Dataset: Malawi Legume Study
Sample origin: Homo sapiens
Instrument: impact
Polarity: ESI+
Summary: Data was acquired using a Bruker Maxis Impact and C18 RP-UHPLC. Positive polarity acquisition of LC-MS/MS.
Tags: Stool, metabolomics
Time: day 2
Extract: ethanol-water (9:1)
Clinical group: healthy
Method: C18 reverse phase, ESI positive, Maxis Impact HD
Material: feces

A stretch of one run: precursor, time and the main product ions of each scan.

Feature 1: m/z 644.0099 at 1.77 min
230.1090 96
265.1442 87
424.7686 119
432.9105 81
449.0590 84
495.3128 81
509.4367 84
523.0798 116
542.4178 81
644.0129 1000

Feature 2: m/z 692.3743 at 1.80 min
167.1233 117
329.9682 98
386.8785 98
509.5570 94
510.4748 117
569.0520 98
581.5117 111
605.1441 98
644.1509 117
692.3763 1000

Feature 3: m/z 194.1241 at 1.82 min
99.9938 486
131.9345 257
135.0429 1000
138.0111 239
161.0850 202
162.0592 183
183.0463 211
188.9753 458
192.0772 239

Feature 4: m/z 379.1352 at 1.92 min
136.0754 69
145.0492 73
216.0886 229
217.0876 114
246.0993 77
286.0742 83
288.1318 108
313.1971 79
330.1573 94
379.1339 1000

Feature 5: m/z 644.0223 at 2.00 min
83.0635 148
111.0490 120
182.0152 127
245.9140 124
347.0668 137
438.5245 127
518.1947 113
531.4245 124
567.9525 134
644.0172 1000

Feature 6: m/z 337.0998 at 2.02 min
138.0521 21
206.1188 58
227.1016 29
237.8733 22
255.1436 23
268.0759 22
284.0908 21
333.0108 20
335.1687 26
337.1039 1000

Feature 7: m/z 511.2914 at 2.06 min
189.1253 90
203.2265 98
247.1367 85
268.0700 93
389.0541 112
437.1591 98
437.1945 90
439.4860 88
489.1962 98
511.2931 1000

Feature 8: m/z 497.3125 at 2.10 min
119.0518 104
129.1384 86
147.0475 162
204.1030 137
328.9160 79
406.4909 90
409.7477 104
480.2886 86
495.2984 130
497.3139 1000

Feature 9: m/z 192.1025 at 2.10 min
101.0012 89
134.9765 69
135.0447 134
150.0693 96
152.1669 67
162.0351 94
171.0380 83
187.1187 83
187.9551 69
192.1044 1000

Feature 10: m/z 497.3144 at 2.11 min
132.0703 55
192.8918 55
208.1187 55
264.8352 60
275.0497 61
275.1836 56
303.1716 90
377.2608 230
495.2899 75
497.3121 1000

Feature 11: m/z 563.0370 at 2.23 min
271.0334 42
293.0142 1000
294.0143 156
295.0125 108
296.0038 40
307.1441 23
311.0266 82
334.0391 32
460.9759 25
474.4439 22

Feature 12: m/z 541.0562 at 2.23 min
116.0324 42
156.0112 494
270.0623 19
271.0308 1000
271.1154 25
272.0359 163
273.0322 50
275.0399 19
345.0016 50
354.7209 19
